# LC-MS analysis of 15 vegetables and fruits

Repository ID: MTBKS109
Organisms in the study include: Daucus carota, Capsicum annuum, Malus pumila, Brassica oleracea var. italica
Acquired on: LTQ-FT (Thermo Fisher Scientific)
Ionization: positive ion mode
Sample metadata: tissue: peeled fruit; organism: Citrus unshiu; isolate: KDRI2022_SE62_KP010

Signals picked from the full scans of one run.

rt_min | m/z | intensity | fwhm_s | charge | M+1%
46.08 | 431.134 | 2.4e5 | 22 | - | -
46.08 | 593.187 | 2.1e5 | 22 | - | -
46.08 | 633.180 | 2.0e5 | 35 | - | -
46.08 | 748.642 | 1.9e5 | 26 | - | -
46.08 | 649.154 | 1.8e5 | 28 | - | -
46.08 | 773.250 | 1.8e5 | 21 | - | -
46.08 | 672.252 | 1.8e5 | 22 | - | -
46.08 | 674.482 | 1.5e5 | 31 | - | -
46.08 | 611.411 | 1.5e5 | 28 | - | -
46.08 | 962.245 | 1.4e5 | 26 | - | -
46.08 | 122.242 | 1.4e5 | 22 | - | -
46.08 | 345.097 | 1.4e5 | 19 | - | -
46.08 | 929.272 | 1.3e5 | 15 | - | -
46.08 | 642.248 | 1.2e5 | 18 | - | -
46.08 | 610.981 | 1.2e5 | 21 | - | -
46.08 | 610.924 | 1.2e5 | 28 | - | -
46.13 | 609.186 | 2.3e5 | 21 | - | -
46.13 | 1239.416 | 2.0e5 | 32 | - | -
46.13 | 654.243 | 1.9e5 | 14 | - | -
46.18 | 471.185 | 1.9e5 | 28 | - | -
46.50 | 529.193 | 1.4e5 | 20 | - | -
46.56 | 352.175 | 4.6e5 | 23 | 1 | 19
46.56 | 334.164 | 1.2e5 | 23 | - | -
46.56 | 369.202 | 1.2e5 | 23 | - | -
46.69 | 509.129 | 1.2e5 | 16 | 1 | 20
46.88 | 371.206 | 5.1e5 | 17 | 1 | 22
46.88 | 388.233 | 1.5e5 | 17 | 1 | 21
46.94 | 581.186 | 1.4e5 | 20 | 1 | 27
46.99 | 505.243 | 1.8e5 | 16 | 1 | 26
47.22 | 499.216 | 1.4e5 | 26 | - | -
47.29 | 333.190 | 1.6e5 | 17 | - | -
47.45 | 721.270 | 3.0e5 | 22 | 1 | 36
47.45 | 756.306 | 2.0e5 | 18 | - | -
47.45 | 435.128 | 1.5e5 | 18 | - | -
47.67 | 533.238 | 7.0e6 | 22 | 1 | 32
47.67 | 515.227 | 3.1e6 | 22 | 1 | 30
47.67 | 730.327 | 2.2e6 | 22 | 1 | 40
47.67 | 551.248 | 1.1e6 | 22 | 1 | 32
47.67 | 1047.458 | 8.3e5 | 17 | 1 | 65
47.67 | 1065.470 | 5.7e5 | 17 | - | -
